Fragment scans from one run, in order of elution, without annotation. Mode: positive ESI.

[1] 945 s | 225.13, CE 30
<pre>
pic 70.94 intensité 100.0
pic 208.02 intensité 88.7
pic 141.03 intensité 85.2
pic 141.83 intensité 81.9
pic 133.31 intensité 81.6
pic 68.01 intensité 77.9
pic 110.19 intensité 76.3
pic 62.89 intensité 74.4
pic 106.67 intensité 73.6
pic 148.75 intensité 73.3
pic 92.76 intensité 71.7
pic 89.92 intensité 71.0
pic 62.71 intensité 69.8
pic 198.03 intensité 68.0
</pre>

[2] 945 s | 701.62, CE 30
<pre>
pic 222.39 intensité 100.0
pic 301.48 intensité 39.3
pic 74.09 intensité 36.8
pic 77.34 intensité 30.7
pic 68.16 intensité 26.6
pic 509.25 intensité 26.4
pic 121.00 intensité 25.3
pic 65.46 intensité 25.2
pic 62.92 intensité 24.9
pic 54.96 intensité 24.4
pic 141.10 intensité 23.4
pic 83.69 intensité 23.3
pic 377.40 intensité 22.9
pic 62.85 intensité 22.7
pic 64.98 intensité 22.0
pic 67.42 intensité 21.9
pic 78.31 intensité 21.7
pic 66.87 intensité 21.6
</pre>

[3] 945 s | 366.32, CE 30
<pre>
pic 221.68 intensité 100.0
pic 301.48 intensité 28.1
pic 128.02 intensité 19.3
pic 95.18 intensité 17.0
pic 71.02 intensité 17.0
pic 65.55 intensité 16.7
pic 268.31 intensité 16.4
pic 120.22 intensité 16.0
pic 65.49 intensité 16.0
pic 254.97 intensité 15.4
pic 53.97 intensité 14.0
</pre>

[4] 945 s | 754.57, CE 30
<pre>
pic 301.48 intensité 100.0
pic 361.25 intensité 61.4
pic 301.50 intensité 60.2
pic 681.07 intensité 59.3
pic 65.95 intensité 55.7
pic 385.96 intensité 55.1
pic 63.41 intensité 54.5
pic 567.61 intensité 54.2
pic 532.40 intensité 54.0
pic 379.00 intensité 53.1
pic 57.81 intensité 52.6
pic 303.61 intensité 52.6
pic 374.86 intensité 52.5
pic 103.02 intensité 51.6
pic 68.67 intensité 50.8
pic 186.05 intensité 49.4
pic 54.58 intensité 47.9
pic 102.87 intensité 47.2
</pre>

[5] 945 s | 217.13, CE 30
<pre>
pic 115.27 intensité 100.0
pic 67.65 intensité 94.4
pic 173.62 intensité 92.7
pic 67.54 intensité 87.0
pic 112.58 intensité 85.1
pic 57.78 intensité 81.4
pic 120.24 intensité 79.5
pic 81.41 intensité 78.0
pic 112.42 intensité 78.0
pic 70.55 intensité 76.4
pic 67.50 intensité 73.8
pic 70.38 intensité 72.2
pic 57.78 intensité 71.2
pic 95.79 intensité 71.2
pic 183.42 intensité 70.8
pic 74.03 intensité 70.3
pic 142.65 intensité 66.8
</pre>

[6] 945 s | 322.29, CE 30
<pre>
pic 225.66 intensité 100.0
pic 104.34 intensité 56.8
pic 67.53 intensité 52.0
pic 172.66 intensité 52.0
pic 76.67 intensité 51.2
pic 70.41 intensité 48.4
pic 309.13 intensité 48.1
pic 161.95 intensité 47.0
pic 92.47 intensité 46.5
pic 141.41 intensité 46.5
pic 51.39 intensité 46.4
pic 62.50 intensité 45.3
pic 108.77 intensité 45.3
pic 67.52 intensité 44.9
pic 211.30 intensité 43.9
pic 73.47 intensité 43.8
pic 161.53 intensité 41.8
pic 117.50 intensité 39.0
</pre>

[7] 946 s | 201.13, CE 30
<pre>
pic 54.18 intensité 100.0
pic 94.03 intensité 93.4
pic 92.00 intensité 85.2
pic 67.63 intensité 81.6
pic 78.19 intensité 81.5
pic 64.99 intensité 77.8
pic 116.10 intensité 77.7
pic 98.70 intensité 77.6
pic 62.41 intensité 76.1
pic 73.74 intensité 74.0
pic 66.81 intensité 71.4
pic 65.77 intensité 70.5
pic 67.65 intensité 70.0
pic 67.61 intensité 69.6
</pre>

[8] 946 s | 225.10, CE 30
<pre>
pic 70.43 intensité 100.0
pic 65.02 intensité 97.3
pic 67.64 intensité 92.6
pic 137.23 intensité 88.6
pic 76.77 intensité 88.0
pic 92.07 intensité 87.7
pic 129.00 intensité 85.3
pic 67.66 intensité 84.2
pic 62.41 intensité 84.0
pic 100.23 intensité 83.1
pic 96.51 intensité 82.7
pic 115.26 intensité 78.6
pic 54.55 intensité 77.2
pic 115.42 intensité 76.9
pic 90.39 intensité 75.9
pic 62.48 intensité 75.0
</pre>

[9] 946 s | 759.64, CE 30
<pre>
pic 301.49 intensité 100.0
pic 331.09 intensité 37.6
pic 68.37 intensité 37.0
pic 60.70 intensité 34.9
pic 174.59 intensité 34.7
pic 145.59 intensité 34.2
pic 167.19 intensité 34.2
pic 68.36 intensité 33.3
pic 63.07 intensité 32.5
pic 121.45 intensité 32.4
pic 55.61 intensité 30.4
pic 56.19 intensité 29.8
pic 729.67 intensité 29.8
pic 59.21 intensité 29.1
pic 80.25 intensité 29.0
pic 60.61 intensité 28.7
pic 56.37 intensité 28.4
</pre>

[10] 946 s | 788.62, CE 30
<pre>
pic 224.41 intensité 100.0
pic 224.40 intensité 54.8
pic 69.82 intensité 46.3
pic 110.32 intensité 40.0
pic 102.10 intensité 39.1
pic 91.07 intensité 38.1
pic 467.22 intensité 37.8
pic 89.09 intensité 37.5
pic 148.94 intensité 36.8
pic 159.08 intensité 36.6
pic 94.52 intensité 36.5
pic 153.07 intensité 36.4
pic 271.18 intensité 35.3
pic 710.86 intensité 35.3
pic 140.50 intensité 34.7
pic 62.80 intensité 34.6
pic 390.25 intensité 34.6
pic 73.80 intensité 34.6
</pre>

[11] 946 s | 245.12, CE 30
<pre>
pic 224.84 intensité 100.0
pic 224.85 intensité 54.2
pic 65.50 intensité 50.6
pic 68.12 intensité 50.2
pic 218.29 intensité 50.2
pic 123.04 intensité 50.1
pic 192.60 intensité 50.0
pic 102.09 intensité 48.6
pic 74.71 intensité 45.6
pic 108.19 intensité 45.5
pic 56.41 intensité 45.0
pic 50.88 intensité 44.2
pic 201.30 intensité 44.2
pic 111.51 intensité 43.1
pic 61.61 intensité 41.7
pic 54.00 intensité 41.3
</pre>

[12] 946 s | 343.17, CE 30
<pre>
pic 224.27 intensité 100.0
pic 70.88 intensité 61.7
pic 67.95 intensité 56.4
pic 68.07 intensité 54.4
pic 301.49 intensité 49.8
pic 224.28 intensité 45.8
pic 199.92 intensité 45.6
pic 206.81 intensité 45.5
pic 62.85 intensité 43.5
pic 232.24 intensité 43.3
pic 133.87 intensité 42.7
pic 97.84 intensité 42.0
pic 215.39 intensité 41.5
pic 88.09 intensité 40.9
pic 105.86 intensité 40.6
pic 224.91 intensité 40.5
pic 66.20 intensité 39.7
pic 211.91 intensité 39.4
</pre>

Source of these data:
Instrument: Thermo Q Exactive HF-X Orbitrap
Study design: Lipidomics of plasma lipoprotein fractions separated by size exclusion chromatography from transgenic mice carrying human PNPLA3 I148M or wild-type PNPLA3. The aim is to compare triglyceride abundance across VLDL fractions to assess VLDL secretion differences.
This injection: run type: pooled QC; method: reversed phase C30, polarity switching; sample source: Plasma VLDL Fraction; sec fraction: QC Pool; chromatography: Reversed phase; Thermo Accucore C30 (150 x 2.1 mm, 2.6 µm)
Study: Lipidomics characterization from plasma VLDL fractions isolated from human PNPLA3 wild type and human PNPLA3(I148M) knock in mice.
